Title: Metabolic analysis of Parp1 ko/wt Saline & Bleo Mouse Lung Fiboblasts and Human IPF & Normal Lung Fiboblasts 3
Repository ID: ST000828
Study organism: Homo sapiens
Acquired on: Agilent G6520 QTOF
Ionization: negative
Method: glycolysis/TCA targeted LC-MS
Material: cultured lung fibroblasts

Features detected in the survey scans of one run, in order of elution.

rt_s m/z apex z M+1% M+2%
1876 968.997 6.2e2 - - -
1876 150.936 5.6e2 - - -
1877 339.030 6.6e2 - - -
1879 208.071 1.3e3 - - -
1879 684.601 7.6e2 - - -
1880 417.068 6.5e2 - - -
1881 174.990 5.9e2 - - -
1882 209.069 9.5e2 - - -
1882 725.514 6.4e2 - - -
1884 345.085 6.8e2 - - -
1884 303.234 6.3e2 - - -
1885 235.180 1.3e3 - - -
1885 136.893 6.6e2 - - -
1886 136.935 7.6e2 - - -
1886 209.935 6.5e2 - - -
1887 249.976 7.2e2 - - -
1889 171.138 1.3e3 - - -
1890 325.016 8.0e2 - - -
1891 227.201 1.5e3 - - -
1891 279.231 7.4e2 - - -
1891 174.985 7.1e2 - - -
1892 248.044 1.4e3 - - -
1892 194.906 1.3e3 - - -
1892 129.092 9.0e2 - - -
1892 345.090 6.9e2 - - -
1893 262.060 7.9e2 - - -
1897 121.035 7.1e2 - - -
1897 265.147 6.0e2 - - -
1898 199.170 7.7e2 - - -
1899 171.135 9.7e2 - - -
1899 121.032 9.5e2 - - -
1899 183.005 5.9e2 - - -
1899 211.063 5.6e2 - - -
1900 209.069 6.9e2 - - -
1900 999.019 6.7e2 - - -
1900 286.103 6.0e2 - - -
1901 263.053 1.4e3 - - -
1901 249.974 7.0e2 - - -
1901 724.983 6.3e2 - - -
1901 423.093 5.6e2 - - -
1903 312.906 8.5e2 - - -
1904 723.488 6.8e2 - - -
1906 1031.013 9.6e2 - - -
1906 116.073 6.2e2 - - -
1908 151.053 7.4e2 - - -
1908 603.959 7.0e2 - - -
1909 417.073 8.5e2 - - -
1909 325.019 8.2e2 - - -
1911 130.087 9.1e2 - - -
1912 311.168 9.4e2 - - -
1913 171.137 1.5e3 - - -
1914 724.484 9.2e2 - - -
1914 136.934 8.2e2 - - -
1914 113.020 5.6e2 - - -
1915 253.216 1.2e3 - - -
1915 176.988 7.9e2 - - -
1915 994.027 6.4e2 - - -
1915 715.972 6.2e2 - - -
1915 150.937 6.2e2 - - -
1918 347.010 6.4e2 - - -
1918 339.029 6.2e2 - - -
1918 316.062 6.1e2 - - -
1919 330.919 9.2e2 - - -
1921 288.906 7.2e2 - - -
1921 233.921 5.6e2 - - -
1922 978.976 9.7e2 - - -
1922 151.052 9.0e2 - - -
1922 897.019 8.2e2 - - -
1922 305.020 7.9e2 - - -
1922 357.927 6.9e2 - - -
1923 116.971 1.1e3 - - -
1923 311.167 8.9e2 - - -
1923 174.990 8.3e2 - - -
1923 305.246 6.0e2 - - -
1924 388.821 5.6e2 - - -
1925 884.007 5.6e2 - - -
1926 177.040 8.4e2 - - -
1926 984.994 6.5e2 - - -
1926 298.999 5.9e2 - - -
1927 325.016 9.0e2 - - -
1927 209.067 5.8e2 - - -
1927 152.934 5.5e2 - - -
1928 250.041 6.4e2 - - -
1928 724.986 6.2e2 - - -
1929 305.022 8.4e2 - - -
1929 968.996 7.3e2 - - -
1929 225.079 6.1e2 - - -
1931 209.072 6.5e2 - - -
1931 121.035 6.3e2 - - -
1932 293.176 8.5e2 - - -
1933 312.905 9.3e2 - - -
1933 693.970 8.7e2 - - -
1933 299.004 7.3e2 - - -
1933 715.975 6.6e2 - - -
1933 92.927 6.0e2 - - -
1934 1007.997 9.2e2 - - -
1934 305.018 7.0e2 - - -
1935 143.107 1.5e3 - - -
1935 345.087 8.0e2 - - -
1936 121.031 1.2e3 - - -
1936 199.169 7.3e2 - - -
1936 725.510 6.3e2 - - -
1939 176.988 8.8e2 - - -
1939 417.072 7.9e2 - - -
1939 269.246 6.6e2 - - -
1940 325.018 7.8e2 - - -
1941 271.159 6.6e2 - - -
1941 339.031 5.7e2 - - -
1943 192.957 5.6e2 - - -
1944 271.154 6.6e2 - - -
1945 258.919 1.2e3 - - -
1947 724.488 8.3e2 - - -
1947 173.956 7.6e2 - - -
1949 856.979 1.3e3 - - -
1949 796.020 6.9e2 - - -
1949 199.168 6.8e2 - - -
1949 429.008 5.9e2 - - -
1950 305.023 7.8e2 - - -
1950 116.072 7.5e2 - - -
1950 357.931 6.4e2 - - -
1950 897.011 6.2e2 - - -
1950 250.042 6.1e2 - - -
1951 978.982 9.6e2 - - -
1951 1008.006 8.3e2 - - -
1952 723.489 8.3e2 - - -
1952 136.937 5.5e2 - - -
1953 248.042 1.4e3 - - -
1953 263.051 1.1e3 - - -
1953 969.003 5.7e2 - - -
1953 211.064 5.6e2 - - -
1954 171.138 1.5e3 - - -
1954 417.071 7.7e2 - - -
1954 271.086 7.0e2 - - -
1955 151.053 5.6e2 - - -
1956 1046.005 7.9e2 - - -
1956 423.092 6.5e2 - - -
1956 340.998 5.6e2 - - -
1957 176.985 1.2e3 - - -
1957 709.939 7.6e2 - - -
1958 941.001 1.1e3 - - -
1958 279.231 6.7e2 - - -
1958 303.232 5.9e2 - - -
1958 154.995 5.6e2 - - -
1959 325.017 7.7e2 - - -
1960 262.060 7.0e2 - - -
1960 152.936 6.3e2 - - -
1962 194.904 1.3e3 - - -
1962 209.069 7.6e2 - - -
1962 176.990 5.8e2 - - -
1963 274.051 1.0e3 - - -
1963 269.249 8.0e2 - - -
1965 332.915 5.5e2 - - -
1966 250.037 7.1e2 - - -
1966 684.603 5.6e2 - - -
1967 417.074 9.3e2 - - -
1967 223.021 6.3e2 - - -
1967 197.807 6.0e2 - - -
1968 171.101 8.5e2 - - -
1968 271.087 6.6e2 - - -
1968 211.060 5.6e2 - - -
1970 330.916 8.4e2 - - -
1970 279.229 6.5e2 - - -
1970 280.981 7.0e2 - - -
1970 725.506 6.5e2 - - -
1970 269.243 5.5e2 - - -
1972 593.975 5.6e2 - - -
1972 253.217 1.1e3 - - -
1972 177.035 6.9e2 - - -
1972 151.050 6.1e2 - - -
1974 136.934 9.4e2 - - -
1974 271.084 8.9e2 - - -
1974 150.931 7.6e2 - - -
1974 305.020 6.1e2 - - -
1974 339.031 6.0e2 - - -
1974 121.030 9.0e2 - - -
1974 136.891 8.3e2 - - -
1974 176.987 8.2e2 - - -
1974 715.973 6.9e2 - - -
1974 225.080 6.1e2 - - -
1975 194.906 9.5e2 - - -
1977 177.040 7.4e2 - - -
1978 312.908 7.6e2 - - -
1978 174.057 7.4e2 - - -
1978 999.011 7.0e2 - - -
1978 288.909 6.3e2 - - -
1978 316.063 6.2e2 - - -
1978 242.174 5.6e2 - - -
1979 603.956 6.3e2 - - -
1980 227.200 1.5e3 - - -
1980 325.016 8.1e2 - - -
1980 269.247 7.9e2 - - -
1980 195.033 6.0e2 - - -
1981 235.182 9.1e2 - - -
1982 265.146 6.7e2 - - -
1982 215.033 5.8e2 - - -
1983 121.032 1.0e3 - - -
1985 176.988 7.3e2 - - -
1985 211.065 7.1e2 - - -
1985 288.905 5.9e2 - - -
1985 725.508 5.7e2 - - -
1986 142.016 6.6e2 - - -
1987 116.972 1.2e3 - - -
1987 423.089 7.1e2 - - -
1987 215.030 6.0e2 - - -
1988 330.922 7.5e2 - - -
1988 347.009 6.4e2 - - -
1989 330.916 8.5e2 - - -
1989 271.157 6.3e2 - - -
1989 150.932 6.1e2 - - -
1990 357.928 6.6e2 - - -
1991 194.903 8.8e2 - - -
1991 298.997 6.4e2 - - -
1991 250.038 6.2e2 - - -
1993 286.101 7.7e2 - - -
1993 249.971 5.6e2 - - -
1994 171.137 1.5e3 - - -
1994 347.012 8.2e2 - - -
1994 603.958 6.7e2 - - -
1994 994.028 6.1e2 - - -
1995 724.493 6.1e2 - - -
1996 1007.999 9.4e2 1 53 -
1997 249.975 6.9e2 - - -
1998 209.933 6.4e2 - - -
1998 288.910 6.2e2 - - -
1999 258.924 1.2e3 - - -
1999 242.219 6.2e2 - - -
1999 339.030 5.5e2 - - -
2001 253.217 1.1e3 - - -
2001 269.248 6.7e2 - - -
2002 174.989 8.1e2 - - -
2002 152.934 6.0e2 - - -
2003 136.891 7.5e2 - - -
2004 176.988 9.3e2 - - -
2004 262.061 7.9e2 - - -
2004 265.145 6.4e2 - - -
2005 250.040 7.8e2 - - -
2005 209.069 6.9e2 - - -
2005 234.002 5.5e2 - - -
2006 130.088 8.1e2 - - -
2006 311.166 7.0e2 - - -
2006 354.850 5.6e2 - - -
2008 345.088 9.3e2 - - -
2008 293.175 7.8e2 - - -
2009 263.053 1.2e3 - - -
2010 1007.993 9.6e2 - - -
2010 253.214 9.5e2 - - -
2010 715.973 6.5e2 - - -
2010 280.983 6.5e2 - - -
2011 171.101 8.1e2 - - -
2012 286.908 1.2e3 - - -
2012 130.085 7.5e2 - - -
2012 269.244 7.0e2 - - -
2013 293.180 6.6e2 - - -
2013 423.089 5.6e2 - - -
2014 225.078 7.3e2 - - -
2014 173.957 7.1e2 - - -
2015 330.917 7.5e2 - - -
2015 325.019 6.6e2 - - -
2015 136.936 5.9e2 - - -
2016 176.045 1.6e3 - - -
2017 305.249 6.6e2 - - -
2018 174.991 8.0e2 - - -
2020 209.933 6.3e2 - - -
2020 151.053 5.5e2 - - -
2021 269.246 8.7e2 - - -
2021 199.168 7.2e2 - - -
2021 724.486 6.7e2 2 61 -
2022 325.016 6.4e2 - - -
2022 280.979 5.9e2 - - -
2023 250.037 6.4e2 - - -
2024 253.217 1.1e3 - - -
2024 136.891 8.7e2 - - -
2024 380.987 6.0e2 - - -
2025 1010.015 5.9e2 - - -
2025 481.964 5.6e2 - - -
2026 305.250 5.8e2 - - -
2027 284.267 1.5e3 - - -
2027 339.029 6.9e2 - - -
2028 417.073 9.6e2 - - -
2028 174.990 7.8e2 - - -
2028 225.081 5.7e2 - - -
2029 316.061 6.7e2 - - -
2030 796.015 7.2e2 - - -
2030 684.601 6.4e2 - - -
2030 968.996 6.2e2 - - -
2030 271.083 6.2e2 - - -
2031 227.201 1.4e3 - - -
2031 116.072 6.0e2 - - -
2032 274.051 1.2e3 - - -
2032 345.089 7.5e2 - - -
2033 176.988 9.0e2 - - -
2035 194.905 1.2e3 - - -
2035 435.080 8.8e2 - - -
2035 724.984 6.2e2 - - -
2035 211.061 5.6e2 - - -
2036 286.911 1.2e3 - - -
2037 1046.013 6.7e2 - - -
2037 423.087 6.2e2 - - -
2038 305.021 8.5e2 - - -
2038 330.919 7.6e2 - - -
2039 174.954 7.8e2 - - -
2040 780.022 8.3e2 - - -
2040 250.041 8.1e2 - - -
2040 311.170 7.8e2 - - -
2040 223.020 7.5e2 - - -
2040 999.018 7.5e2 - - -
2040 209.071 6.6e2 - - -
2041 288.906 6.0e2 - - -
2042 312.908 6.4e2 - - -
2042 715.979 5.8e2 - - -
2043 339.028 5.9e2 - - -
2044 709.943 5.9e2 - - -
2046 176.985 1.0e3 - - -
2047 978.970 8.6e2 - - -
2048 311.168 6.0e2 - - -
2049 856.983 1.3e3 - - -
2049 116.969 1.3e3 - - -
2049 151.054 8.2e2 - - -
2049 884.008 7.8e2 - - -
2049 715.974 7.1e2 - - -
2049 417.069 7.1e2 - - -
2049 357.931 6.4e2 - - -
2049 593.981 5.9e2 - - -
2050 248.043 1.5e3 - - -
2050 293.177 7.0e2 - - -
2051 152.934 7.4e2 - - -
2051 262.062 5.9e2 - - -
2051 150.933 5.7e2 - - -
2052 269.243 7.8e2 - - -
2052 138.019 5.7e2 - - -
2053 174.056 6.1e2 - - -
2053 250.038 5.7e2 - - -
2054 173.957 7.3e2 - - -
2054 982.296 7.1e2 - - -
2054 215.032 6.1e2 - - -
2057 208.070 1.5e3 - - -
2058 345.089 7.0e2 - - -
2059 1062.010 9.0e2 - - -
2059 725.518 6.2e2 - - -
2060 449.098 5.7e2 - - -
2061 330.920 7.9e2 - - -
2063 305.016 8.6e2 - - -
2063 181.001 6.5e2 - - -
2064 286.909 8.3e2 - - -
2064 173.956 5.6e2 - - -
2065 262.059 7.8e2 - - -
2065 417.075 7.6e2 - - -
2066 136.892 8.9e2 - - -
2067 250.041 6.4e2 - - -
2068 258.920 1.6e3 - - -
2068 227.198 1.1e3 - - -
2069 603.958 6.6e2 - - -
2070 249.974 8.2e2 - - -
2070 386.821 6.0e2 - - -
2070 828.989 5.5e2 - - -
2071 417.069 8.9e2 - - -
2072 435.080 9.0e2 - - -
2072 316.061 7.6e2 - - -
2072 271.085 7.0e2 - - -
2072 325.019 5.9e2 - - -
2072 682.594 5.7e2 - - -
2073 211.066 6.8e2 - - -
2074 121.030 9.7e2 - - -
2074 151.051 8.4e2 - - -
2075 225.078 5.7e2 - - -
2076 176.987 8.4e2 - - -
2076 757.975 6.8e2 - - -
2077 884.006 7.1e2 - - -
2078 330.916 7.4e2 - - -
2079 209.065 6.0e2 - - -
2080 312.909 7.7e2 - - -
2080 593.977 6.5e2 - - -
2081 417.076 6.4e2 - - -
2081 183.005 5.7e2 - - -
2082 347.008 7.1e2 - - -
2083 417.071 5.5e2 - - -
2085 116.970 1.1e3 - - -
2085 199.171 7.6e2 - - -
2085 999.012 5.6e2 - - -
2086 325.019 6.9e2 - - -
2087 271.158 8.3e2 - - -
2089 250.042 6.6e2 - - -
2089 339.031 5.5e2 - - -
2090 248.041 1.6e3 - - -
2091 209.071 6.2e2 - - -
2092 856.980 1.2e3 - - -
